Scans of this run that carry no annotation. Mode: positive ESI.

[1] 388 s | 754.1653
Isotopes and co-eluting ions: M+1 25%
#mass;Intensity
104.104;12
221.020;12
280.085;100
497.046;6
497.071;12
517.094;17
517.177;12
517.206;6
693.105;6
750.082;12

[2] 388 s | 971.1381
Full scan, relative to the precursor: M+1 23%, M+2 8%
#mass;Intensity
260.019;1
497.043;1
497.077;1
734.085;4
734.157;1
910.074;2
910.117;1
968.089;1
968.173;1
971.144;100

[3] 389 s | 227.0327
#mass;Intensity
76.038;50
83.062;50
105.997;50
110.076;100
124.003;75
124.014;50
124.087;100

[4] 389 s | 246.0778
#mass;Intensity
55.058;33
56.051;33
61.009;67
68.044;33
68.054;33
72.047;100
72.077;33
75.022;33
80.048;67
81.066;33
81.072;67
81.077;33
83.053;33
84.083;100
96.041;33
98.057;33
103.016;67
136.067;67

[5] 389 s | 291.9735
#mass;Intensity
86.032;50
86.053;50
134.042;100

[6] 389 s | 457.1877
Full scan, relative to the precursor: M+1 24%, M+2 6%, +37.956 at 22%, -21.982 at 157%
#mass;Intensity
104.101;67
123.052;100
198.966;67
200.042;33
221.016;100
243.074;33
260.035;33
280.071;67
280.085;100
337.135;33
358.106;33
358.127;33
374.960;33

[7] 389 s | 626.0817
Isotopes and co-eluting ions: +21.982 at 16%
#mass;Intensity
70.061;9
280.102;9
291.968;9
389.046;91
389.087;17
409.955;100
409.997;17
470.978;17
471.017;81
565.031;17

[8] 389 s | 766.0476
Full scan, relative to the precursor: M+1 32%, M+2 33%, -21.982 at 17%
#mass;Intensity
136.059;53
275.971;18
275.997;35
291.970;35
291.987;18
513.019;100
513.054;53
528.979;18
528.995;18
529.014;35
529.050;18
766.038;87

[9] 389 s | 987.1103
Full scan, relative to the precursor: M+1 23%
#mass;Intensity
497.062;33
513.047;67
734.097;100
750.055;67
750.098;100
926.067;33
984.004;33

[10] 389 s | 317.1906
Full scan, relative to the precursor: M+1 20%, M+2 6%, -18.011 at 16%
#mass;Intensity
70.064;50
98.981;50
98.990;50
115.090;50
124.997;50
129.099;50
203.146;100

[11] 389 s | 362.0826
#mass;Intensity
60.076;33
70.064;67
71.071;33
85.025;33
86.096;100
104.107;100
115.078;33
116.081;33
124.998;33
158.085;33
167.041;67
175.122;67
253.112;67
266.098;67
266.985;67
285.001;67
309.141;67
344.075;67

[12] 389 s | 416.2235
#mass;Intensity
86.057;33
101.057;33
111.045;67
114.057;33
116.070;33
119.081;33
129.049;100
133.096;33
154.055;33
175.109;67
242.100;33
243.136;33
269.104;33
286.164;67
303.164;33
365.101;33

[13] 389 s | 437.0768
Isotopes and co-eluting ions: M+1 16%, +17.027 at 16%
#mass;Intensity
126.047;13
198.970;13
200.042;100
260.019;26
407.086;13

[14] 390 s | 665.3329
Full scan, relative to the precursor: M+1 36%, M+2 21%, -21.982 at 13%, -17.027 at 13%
#mass;Intensity
70.059;100
216.022;100
276.004;100
466.102;100
522.997;100
648.313;100

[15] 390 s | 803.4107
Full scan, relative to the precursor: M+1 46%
#mass;Intensity
326.142;50
586.978;50
698.035;50
698.369;100
786.325;50
786.415;100

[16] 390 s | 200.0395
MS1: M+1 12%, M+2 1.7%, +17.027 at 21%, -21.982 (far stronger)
#mass;Intensity
72.082;100
98.973;50
129.105;100

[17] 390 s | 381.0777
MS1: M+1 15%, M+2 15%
#mass;Intensity
165.986;33
168.009;67
182.025;100
247.036;33
264.068;67
274.053;33
276.078;33
337.089;33
381.082;67

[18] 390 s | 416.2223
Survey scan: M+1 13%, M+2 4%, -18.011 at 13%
#mass;Intensity
70.061;33
86.092;33
101.071;67
112.078;33
114.054;67
115.087;33
128.947;33
129.057;33
157.104;33
158.092;33
175.118;67
175.126;33
200.042;33
242.120;33
251.112;33
268.135;33
269.120;33
416.218;100

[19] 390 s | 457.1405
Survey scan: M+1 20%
#mass;Intensity
86.091;7
104.110;28
198.968;14
198.976;7
200.030;14
200.044;14
200.051;7
213.111;7
220.068;14
221.007;36
221.026;21
243.081;7
260.026;7
279.216;7
280.095;100
280.118;7
288.057;7
337.159;7

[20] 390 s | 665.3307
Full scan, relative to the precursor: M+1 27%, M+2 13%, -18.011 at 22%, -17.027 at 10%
#mass;Intensity
522.997;6
648.305;6
658.056;12
658.377;6
665.325;100

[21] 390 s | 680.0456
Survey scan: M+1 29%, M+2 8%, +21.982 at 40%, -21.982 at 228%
#mass;Intensity
256.976;7
332.974;7
350.986;53
351.009;68
351.041;7
374.008;13
374.030;13
430.959;33
430.985;7
496.956;7
526.974;13
527.003;7
544.947;7
545.006;100
620.775;7
662.052;7
677.933;7
680.042;55

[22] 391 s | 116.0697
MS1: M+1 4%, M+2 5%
#mass;Intensity
70.067;100

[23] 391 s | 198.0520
#mass;Intensity
113.050;100

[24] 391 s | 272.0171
#mass;Intensity
72.077;20
138.979;20
140.989;40
150.969;20
150.993;20
166.004;40
167.999;100
168.021;20
178.979;40
196.015;20
230.124;20
230.145;20

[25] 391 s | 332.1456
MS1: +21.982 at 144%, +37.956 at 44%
#mass;Intensity
60.080;18
62.982;18
86.099;35
104.108;100
115.091;18
125.003;18
128.952;18
165.055;18
184.074;52

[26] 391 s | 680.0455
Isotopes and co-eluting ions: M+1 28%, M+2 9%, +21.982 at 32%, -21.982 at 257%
#mass;Intensity
280.107;9
332.968;9
350.962;9
351.002;44
351.009;27
374.016;18
374.059;9
430.947;9
430.976;35
496.993;9
525.153;9
526.983;18
526.999;9
544.986;78
662.016;9
662.049;9
680.045;100

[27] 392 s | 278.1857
#mass;Intensity
61.009;100
70.061;100
84.076;100
142.047;100
172.065;100

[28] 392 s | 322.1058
#mass;Intensity
90.040;25
176.040;100

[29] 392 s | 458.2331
#mass;Intensity
70.060;33
180.081;33
222.023;33
280.080;33
280.102;33
281.088;100
281.104;33
361.197;33
458.232;100

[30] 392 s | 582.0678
#mass;Intensity
200.025;33
200.041;33
377.087;33
389.043;33
389.076;33
404.993;33
405.018;67
405.041;100
405.078;33
405.146;67
426.994;67
427.006;67
427.017;33
552.131;33
552.147;33
582.068;33

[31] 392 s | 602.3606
#mass;Intensity
70.063;9
104.050;19
260.017;9
348.064;9
384.147;9
405.016;9
405.146;9
407.213;9
408.246;9
522.936;9
532.290;9
571.317;19
571.337;19
602.363;100

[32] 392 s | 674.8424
#mass;Intensity
458.184;100

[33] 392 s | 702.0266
#mass;Intensity
280.083;15
350.988;15
372.984;15
374.026;31
452.935;15
702.034;100

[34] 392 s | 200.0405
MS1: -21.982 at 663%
#mass;Intensity
72.078;100
72.085;100
85.075;50
98.977;100
129.104;100
133.069;50

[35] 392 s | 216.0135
#mass;Intensity
44.047;100
62.057;7
84.083;7
98.986;14

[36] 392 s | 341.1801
#mass;Intensity
70.059;33
70.067;100
116.064;33
155.080;100
192.071;100
193.054;33
193.067;100
200.035;67
209.095;33
209.107;67
226.115;33
234.074;33
234.097;33
306.102;33

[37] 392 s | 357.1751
#mass;Intensity
70.064;100
116.064;50
127.081;100
136.059;50
155.082;100
155.089;50
195.011;100
216.028;50
244.158;50
250.084;50

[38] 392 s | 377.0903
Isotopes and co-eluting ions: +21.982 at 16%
#mass;Intensity
200.033;100
200.045;70
215.114;15
361.186;8

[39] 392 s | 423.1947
#mass;Intensity
266.095;28
266.113;100
308.116;28
308.133;42
326.126;14
393.097;14

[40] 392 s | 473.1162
#mass;Intensity
59.057;50
104.098;50
104.108;100
236.981;50
236.998;100
280.099;100
296.051;100
296.071;100

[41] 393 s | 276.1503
#mass;Intensity
57.030;20
72.090;20
84.083;100
85.027;80
99.046;20
102.058;60
102.091;20
103.043;20
129.107;60
130.086;60
171.997;20
199.108;20

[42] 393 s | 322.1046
#mass;Intensity
84.043;100
130.052;100
176.027;100

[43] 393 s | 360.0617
#mass;Intensity
57.070;33
61.023;33
73.029;33
85.030;67
91.032;33
97.024;33
109.020;33
126.094;33
127.035;67
128.943;33
145.047;100
163.051;33
247.082;33
253.089;33

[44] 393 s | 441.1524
#mass;Intensity
86.091;50
130.052;50
136.041;50
136.057;50
136.074;100
144.057;100
144.064;100
250.098;100
258.099;50
298.091;50

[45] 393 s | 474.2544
#mass;Intensity
129.101;100
200.036;50
230.143;50
281.093;50
389.068;50
474.259;50

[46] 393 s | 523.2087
#mass;Intensity
404.193;100

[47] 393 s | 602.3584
#mass;Intensity
56.047;10
70.064;30
104.050;10
127.078;10
127.095;10
155.084;10
195.096;10
408.207;10
423.158;10
447.042;10
522.930;30
523.267;10
523.624;20
554.194;10
555.210;10
571.301;10
571.321;20
602.357;100

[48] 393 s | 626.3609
#mass;Intensity
409.946;9
471.002;9
582.320;18
602.340;9
602.371;9
626.357;100

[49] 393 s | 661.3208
#mass;Intensity
200.034;50
229.091;100
360.146;50
506.006;50
534.117;50
588.068;50
661.322;100

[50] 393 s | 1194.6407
#mass;Intensity
1194.415;14
1194.493;14
1194.536;27
1194.653;100
1194.706;81
1195.037;14

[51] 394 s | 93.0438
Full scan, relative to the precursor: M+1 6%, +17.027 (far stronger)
#mass;Intensity
66.032;100

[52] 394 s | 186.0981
#mass;Intensity
81.048;43
82.045;14
86.095;14
123.062;100
123.076;14
124.065;14
127.005;14

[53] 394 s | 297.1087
#mass;Intensity
86.100;33
87.099;33
88.015;33
91.049;67
104.107;67
105.110;67
116.046;67
136.071;67
136.075;100
136.084;67

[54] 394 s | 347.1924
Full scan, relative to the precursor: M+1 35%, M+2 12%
#mass;Intensity
60.045;33
84.080;100
129.105;67
147.108;33
192.077;67

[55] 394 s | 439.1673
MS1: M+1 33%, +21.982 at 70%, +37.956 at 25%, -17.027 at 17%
#mass;Intensity
133.082;100
243.028;100
277.074;100
282.083;100
324.079;100
324.105;100

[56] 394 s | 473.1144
#mass;Intensity
86.091;25
104.108;75
236.996;50
270.099;25
280.081;25
296.061;100
391.038;25

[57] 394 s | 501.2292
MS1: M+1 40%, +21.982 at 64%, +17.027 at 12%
#mass;Intensity
70.063;100
197.085;50
242.120;50
260.114;50
299.128;50
483.224;50
501.231;50

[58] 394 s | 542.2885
#mass;Intensity
200.030;67
200.041;33
542.290;100

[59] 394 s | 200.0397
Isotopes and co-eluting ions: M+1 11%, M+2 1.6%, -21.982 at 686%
#mass;Intensity
72.079;100
85.077;50
98.980;100
111.097;50
117.948;100
129.099;50
137.087;50

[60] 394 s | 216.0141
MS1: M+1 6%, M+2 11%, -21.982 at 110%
#mass;Intensity
44.048;100
70.069;34
98.981;11
128.071;11
170.080;11
198.067;23

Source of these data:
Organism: Homo sapiens
Acquired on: ABI Sciex 6600 TripleTOF
Genotype: wild type
Material: Cultured cells
Strain: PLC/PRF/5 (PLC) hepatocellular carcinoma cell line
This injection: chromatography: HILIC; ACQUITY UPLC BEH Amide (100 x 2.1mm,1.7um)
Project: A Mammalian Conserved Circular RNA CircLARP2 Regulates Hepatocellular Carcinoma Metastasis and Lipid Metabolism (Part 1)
